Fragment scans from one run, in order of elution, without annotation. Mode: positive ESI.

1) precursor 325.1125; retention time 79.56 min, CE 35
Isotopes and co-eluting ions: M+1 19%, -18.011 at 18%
144.906 5
212.001 3
217.049 2
247.143 3
253.098 3
268.134 100
269.135 56
270.967 14
288.840 53
307.120 13

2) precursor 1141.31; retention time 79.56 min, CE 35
362.291 6
636.191 10
669.676 5
696.432 6
749.453 5
941.532 6
1003.922 9
1027.915 5
1117.295 28
1122.947 100

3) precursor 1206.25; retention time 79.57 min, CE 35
667.385 60
881.064 36
915.275 44
970.436 78
973.507 100
1008.582 40
1014.157 32
1048.605 30
1124.526 40
1158.518 87

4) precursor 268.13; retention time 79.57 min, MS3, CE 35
184.136 8
212.071 100
252.173 10

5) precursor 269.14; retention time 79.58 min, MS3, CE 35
145.284 4
212.357 48
213.082 100

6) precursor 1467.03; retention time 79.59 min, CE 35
848.635 100

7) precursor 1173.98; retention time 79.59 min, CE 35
512.155 5
942.683 13
1016.195 6
1023.547 9
1043.005 6
1098.917 5
1126.321 9
1136.565 10
1155.609 100
1169.810 6

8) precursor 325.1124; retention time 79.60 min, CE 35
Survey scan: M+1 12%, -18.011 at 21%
162.872 11
242.979 4
252.970 11
258.793 12
268.160 100
269.271 65
271.057 20
288.143 10
288.878 88
307.150 26

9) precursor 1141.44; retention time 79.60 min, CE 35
547.595 4
571.137 11
749.497 8
885.424 2
927.677 3
1052.113 16
1095.948 6
1119.575 9
1123.284 100

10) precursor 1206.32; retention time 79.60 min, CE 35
496.596 32
849.008 9
1102.473 14
1158.173 93
1158.824 100

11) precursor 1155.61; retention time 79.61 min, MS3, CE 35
1031.071 100

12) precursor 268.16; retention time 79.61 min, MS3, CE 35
212.073 100

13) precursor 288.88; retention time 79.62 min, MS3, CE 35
222.923 70
253.120 100

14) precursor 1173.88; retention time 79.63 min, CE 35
567.563 12
825.686 7
925.687 10
954.269 12
979.093 7
1016.735 17
1028.262 12
1126.070 75
1151.824 27
1155.518 100

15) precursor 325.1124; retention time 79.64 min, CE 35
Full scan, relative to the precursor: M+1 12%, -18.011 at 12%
162.975 14
216.806 7
253.096 9
258.984 21
268.179 56
269.243 82
271.049 20
284.276 3
288.898 100
307.017 17

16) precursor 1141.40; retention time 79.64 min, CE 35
571.460 8
939.935 11
998.300 28
1094.359 7
1117.885 100
1122.955 65

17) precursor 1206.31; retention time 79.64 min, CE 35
515.438 26
701.583 84
771.207 8
1015.303 29
1035.304 71
1089.309 33
1151.192 100
1151.990 60

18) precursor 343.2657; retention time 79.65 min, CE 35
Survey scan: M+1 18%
294.296 1
307.147 2
325.271 100

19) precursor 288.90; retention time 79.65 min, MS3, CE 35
162.714 100

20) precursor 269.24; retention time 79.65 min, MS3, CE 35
211.949 15
213.112 100
252.111 5
253.152 13

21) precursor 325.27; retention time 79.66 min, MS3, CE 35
169.091 8
179.229 10
181.233 7
211.177 15
243.356 7
247.246 70
269.140 11
279.205 9
289.175 10
307.324 100

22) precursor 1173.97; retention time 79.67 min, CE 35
950.595 20
954.207 21
999.584 25
1022.382 46
1051.098 57
1119.276 38
1126.277 70
1150.004 32
1155.199 80
1155.977 100

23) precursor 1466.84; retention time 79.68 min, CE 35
698.920 100
991.902 65
1056.069 31

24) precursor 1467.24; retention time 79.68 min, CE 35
973.666 89
1182.601 27
1442.504 15
1448.949 100

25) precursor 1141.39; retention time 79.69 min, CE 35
731.680 16
824.696 62
879.650 17
899.993 100
906.589 33
974.432 19
1094.118 86
1096.894 42

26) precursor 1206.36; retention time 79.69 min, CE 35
363.722 5
521.421 12
642.276 4
749.631 11
919.823 8
990.192 20
1082.353 66
1095.201 23
1188.073 100

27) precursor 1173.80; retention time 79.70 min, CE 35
521.516 20
637.795 17
654.698 15
887.987 16
932.481 29
1022.493 60
1126.053 100
1128.538 50
1149.523 27
1155.690 30

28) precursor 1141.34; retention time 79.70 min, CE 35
968.483 35
1093.715 30
1123.118 100

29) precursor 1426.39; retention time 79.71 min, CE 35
637.723 100
970.955 57

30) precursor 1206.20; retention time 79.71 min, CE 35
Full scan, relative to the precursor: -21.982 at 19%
558.291 15
862.724 19
893.381 12
1155.061 64
1177.273 100
1184.173 76
1187.754 63

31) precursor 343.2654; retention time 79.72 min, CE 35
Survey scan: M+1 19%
243.053 1
325.327 100

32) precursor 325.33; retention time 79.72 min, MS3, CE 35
123.166 9
145.096 10
149.026 16
195.161 8
201.138 8
237.215 9
247.273 42
279.188 13
283.262 9
307.390 100

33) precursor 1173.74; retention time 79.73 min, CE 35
621.082 4
923.214 6
947.978 10
993.611 8
1009.700 19
1070.776 8
1105.739 5
1118.431 17
1126.064 24
1155.417 100

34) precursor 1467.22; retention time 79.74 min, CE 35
1314.443 67
1318.339 100

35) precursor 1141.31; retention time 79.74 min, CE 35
715.503 23
749.429 16
785.358 11
954.288 10
996.611 14
1011.212 36
1025.116 18
1082.081 18
1120.339 13
1122.996 100

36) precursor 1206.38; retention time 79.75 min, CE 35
578.628 5
781.954 5
1076.020 31
1101.943 6
1103.453 14
1121.953 12
1158.451 32
1172.828 40
1187.901 100
1188.707 19

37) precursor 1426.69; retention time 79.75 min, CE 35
480.423 100
649.338 52
877.538 65

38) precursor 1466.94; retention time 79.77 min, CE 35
446.694 28
946.595 24
1167.038 100

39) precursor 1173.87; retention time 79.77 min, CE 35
686.730 4
926.069 17
932.414 9
966.286 15
1004.464 13
1016.159 10
1022.555 18
1125.928 28
1140.676 3
1155.522 100

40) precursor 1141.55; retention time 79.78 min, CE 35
784.137 10
874.992 8
945.633 9
952.567 7
956.947 9
968.518 10
1079.818 8
1117.103 22
1123.248 100
1125.072 7

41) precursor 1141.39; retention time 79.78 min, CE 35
397.827 11
609.070 3
835.412 10
927.019 5
1027.473 2
1093.309 32
1100.525 7
1122.994 100

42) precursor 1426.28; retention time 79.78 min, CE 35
626.179 31
639.638 30
881.793 18
1038.512 29
1085.007 100
1353.547 36

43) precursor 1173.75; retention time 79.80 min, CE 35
547.098 14
636.417 14
852.787 17
994.254 14
1063.159 16
1105.496 24
1126.012 87
1151.821 15
1155.287 100
1156.016 46

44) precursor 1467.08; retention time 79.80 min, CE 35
772.538 16
961.479 7
1364.632 100
1431.997 17

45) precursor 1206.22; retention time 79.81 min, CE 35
504.154 6
844.292 19
893.577 35
970.654 11
996.785 27
1076.740 23
1082.183 43
1134.658 10
1187.777 100
1190.882 5

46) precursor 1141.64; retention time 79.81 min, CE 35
804.687 7
819.701 2
839.604 3
950.346 12
994.693 8
1005.165 9
1117.433 43
1123.158 100
1123.818 14
1124.570 4

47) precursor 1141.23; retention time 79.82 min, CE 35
1123.429 100

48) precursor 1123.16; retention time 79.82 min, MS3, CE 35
606.327 100
1070.119 78

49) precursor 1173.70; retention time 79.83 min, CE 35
633.407 3
782.249 27
940.701 5
948.187 26
1126.013 100

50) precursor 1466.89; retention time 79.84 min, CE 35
1381.341 100

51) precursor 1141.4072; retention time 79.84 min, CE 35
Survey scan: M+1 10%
493.495 26
693.032 5
844.129 16
888.405 14
974.197 18
1089.773 16
1092.153 20
1095.186 9
1100.695 27
1123.097 100

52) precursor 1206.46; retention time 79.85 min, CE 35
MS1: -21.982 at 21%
519.994 21
808.770 47
928.156 17
1007.912 37
1187.987 100

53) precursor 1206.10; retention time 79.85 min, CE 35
613.428 48
1014.255 62
1082.579 36
1092.699 13
1170.335 100
1187.871 35
1190.649 32
1192.083 14

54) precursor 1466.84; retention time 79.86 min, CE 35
1136.394 100
1384.727 67

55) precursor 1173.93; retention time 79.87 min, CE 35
847.153 62
859.418 28
931.387 16
954.738 25
993.845 19
1117.524 46
1126.242 31
1142.172 21
1149.531 41
1155.230 100

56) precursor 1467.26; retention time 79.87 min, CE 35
1072.737 29
1339.480 52
1395.629 100

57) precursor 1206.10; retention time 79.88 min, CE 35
383.910 6
1004.378 38
1025.886 41
1157.690 58
1187.880 100

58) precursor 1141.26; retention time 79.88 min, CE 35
760.934 8
974.491 54
1079.302 50
1122.740 44
1123.499 100
1124.176 6

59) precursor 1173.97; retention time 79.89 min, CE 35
910.489 11
965.701 8
998.920 9
1022.241 26
1126.080 35
1126.768 7
1144.843 9
1147.452 12
1151.791 7
1155.445 100

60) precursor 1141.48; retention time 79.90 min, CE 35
731.293 4
749.434 6
816.427 4
882.614 6
906.342 4
968.250 7
1093.612 8
1115.345 6
1123.065 100
1127.699 5

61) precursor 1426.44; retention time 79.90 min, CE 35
467.264 63
612.779 100
1230.682 56

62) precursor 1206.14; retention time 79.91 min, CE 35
705.234 25
927.143 100

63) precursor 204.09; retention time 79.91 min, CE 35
95.921 14
113.929 61
126.003 23
137.981 36
144.007 15
150.026 9
156.000 19
162.040 3
167.946 100
186.054 32

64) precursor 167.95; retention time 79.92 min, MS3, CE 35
97.127 7
109.986 90
122.098 26
126.126 25
126.960 7
137.812 86
150.213 100

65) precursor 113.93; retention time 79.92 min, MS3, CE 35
95.975 100

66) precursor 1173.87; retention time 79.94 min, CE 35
749.594 10
948.142 9
1016.330 12
1102.521 11
1113.980 7
1126.025 93
1128.443 20
1149.898 22
1152.011 48
1155.515 100

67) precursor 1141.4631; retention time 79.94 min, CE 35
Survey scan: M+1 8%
916.280 14
967.118 12
1117.576 22
1118.217 26
1119.592 52
1120.252 27
1122.902 100

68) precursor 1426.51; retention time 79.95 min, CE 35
1266.864 42
1390.432 100

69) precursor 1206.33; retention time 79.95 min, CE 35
850.569 6
886.587 19
981.334 11
1014.213 26
1071.628 15
1076.288 14
1119.147 13
1158.641 41
1182.152 31
1187.797 100

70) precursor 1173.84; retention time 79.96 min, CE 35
831.731 14
892.558 11
906.435 14
1035.070 11
1122.567 35
1125.993 48
1129.961 12
1152.277 14
1155.496 100
1159.032 16

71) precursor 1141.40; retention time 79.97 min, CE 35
400.125 10
745.408 3
864.668 10
929.718 4
946.429 3
963.299 2
1093.681 14
1121.878 22
1123.220 100
1124.110 6

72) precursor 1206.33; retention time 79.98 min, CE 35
946.979 26
976.937 46
978.154 26
1010.955 24
1057.448 19
1069.474 33
1116.592 33
1158.695 30
1177.945 56
1187.888 100

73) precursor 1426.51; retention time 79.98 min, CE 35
589.910 100

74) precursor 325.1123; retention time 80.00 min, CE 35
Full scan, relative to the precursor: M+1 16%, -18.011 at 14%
144.943 5
162.212 5
163.022 6
253.006 8
258.742 9
268.150 100
269.257 63
270.958 21
288.805 80
307.163 29

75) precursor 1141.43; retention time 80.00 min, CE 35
361.185 6
894.511 5
910.516 3
957.075 3
959.699 7
968.080 21
1117.426 18
1119.984 10
1123.027 100
1123.998 10

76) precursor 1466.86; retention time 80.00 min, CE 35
1356.402 100
1406.239 40
1420.219 81

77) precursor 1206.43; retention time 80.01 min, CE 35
636.530 12
845.501 11
980.328 14
996.484 71
1047.478 60
1064.232 31
1076.564 45
1155.026 42
1158.750 56
1188.097 100

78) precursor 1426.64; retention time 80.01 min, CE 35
574.410 26
881.658 13
1095.198 100
1168.830 77
1180.016 83
1390.896 94
1404.877 78

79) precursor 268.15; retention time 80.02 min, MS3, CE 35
165.825 18
196.237 3
212.145 100
252.046 6
253.163 2

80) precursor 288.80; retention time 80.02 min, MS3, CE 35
253.054 100
261.056 33
271.222 64

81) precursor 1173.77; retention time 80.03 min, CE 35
749.213 33
913.338 55
948.406 30
992.276 50
1022.278 30
1035.126 66
1047.346 40
1126.150 56
1151.823 85
1155.292 100

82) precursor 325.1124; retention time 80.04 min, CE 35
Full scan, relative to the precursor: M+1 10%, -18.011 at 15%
211.124 3
212.141 5
222.830 3
258.819 16
267.285 3
268.263 78
269.146 60
270.995 9
288.942 100
307.138 27

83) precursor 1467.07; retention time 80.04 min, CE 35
640.560 73
751.604 62
1143.050 78
1359.094 100
1451.525 33

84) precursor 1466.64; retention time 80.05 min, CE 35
946.862 34
1035.024 73
1050.756 29
1377.940 100
1420.967 65

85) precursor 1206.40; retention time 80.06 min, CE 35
702.227 5
934.750 12
1008.151 14
1010.756 6
1082.634 8
1158.544 15
1170.347 12
1184.189 12
1187.870 100
1188.662 4

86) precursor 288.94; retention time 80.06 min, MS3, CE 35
84.815 39
176.777 100
243.138 54
253.007 22

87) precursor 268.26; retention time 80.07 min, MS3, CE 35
120.953 1
167.005 2
212.068 100
213.225 16
238.410 3
252.032 8

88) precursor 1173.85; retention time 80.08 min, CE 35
400.239 19
841.861 15
964.028 13
1016.110 16
1022.159 12
1041.409 20
1088.728 13
1125.946 30
1152.301 31
1155.561 100

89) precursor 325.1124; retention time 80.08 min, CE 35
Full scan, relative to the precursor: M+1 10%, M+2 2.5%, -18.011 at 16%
144.925 6
162.802 5
252.983 7
258.873 14
265.164 3
268.148 100
269.191 65
271.093 33
289.004 85
307.186 36

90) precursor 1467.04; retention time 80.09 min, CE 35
765.673 18
982.465 22
1115.579 30
1334.021 100
1395.790 77

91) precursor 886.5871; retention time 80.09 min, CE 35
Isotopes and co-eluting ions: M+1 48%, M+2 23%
656.916 1
724.649 3
802.708 17
814.519 2
832.739 15
850.145 1
850.762 22
868.612 100

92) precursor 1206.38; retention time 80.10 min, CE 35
856.448 13
918.306 15
977.536 11
1052.298 10
1124.811 8
1138.612 26
1154.881 11
1158.587 25
1182.245 18
1187.996 100

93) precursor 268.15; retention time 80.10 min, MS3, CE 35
107.062 2
134.258 2
156.072 1
166.033 4
212.152 100
213.051 4
252.131 9

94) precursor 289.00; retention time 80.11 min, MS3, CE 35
241.216 70
253.020 100
271.037 75

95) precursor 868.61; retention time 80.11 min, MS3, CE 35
706.580 2
724.532 2
784.686 4
802.623 100
814.578 6
832.690 67
850.599 40

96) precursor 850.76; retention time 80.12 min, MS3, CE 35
270.163 17
554.451 15
796.501 6
802.684 100
814.368 23
815.036 22
832.587 49

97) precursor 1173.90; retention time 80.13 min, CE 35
415.066 6
858.521 7
948.529 10
993.262 20
994.409 12
1126.233 32
1128.869 8
1149.891 46
1151.889 8
1155.385 100

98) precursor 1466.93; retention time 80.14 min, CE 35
1193.849 100
1208.373 11

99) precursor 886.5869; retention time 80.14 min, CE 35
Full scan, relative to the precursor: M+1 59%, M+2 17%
724.681 2
802.664 19
832.751 18
850.635 12
868.576 100

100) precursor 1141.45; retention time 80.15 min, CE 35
862.821 7
962.234 10
1090.048 7
1093.746 5
1112.781 4
1113.912 13
1117.460 15
1121.883 7
1123.040 100
1124.356 6

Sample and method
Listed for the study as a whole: food metagenome, blank sample
MS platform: LTQ-FT (Thermo Fisher Scientific)
This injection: organism: food metagenome; food: Honey
Data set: Untargeted metabolome analysis of foods using LC-MS (1)
Accession: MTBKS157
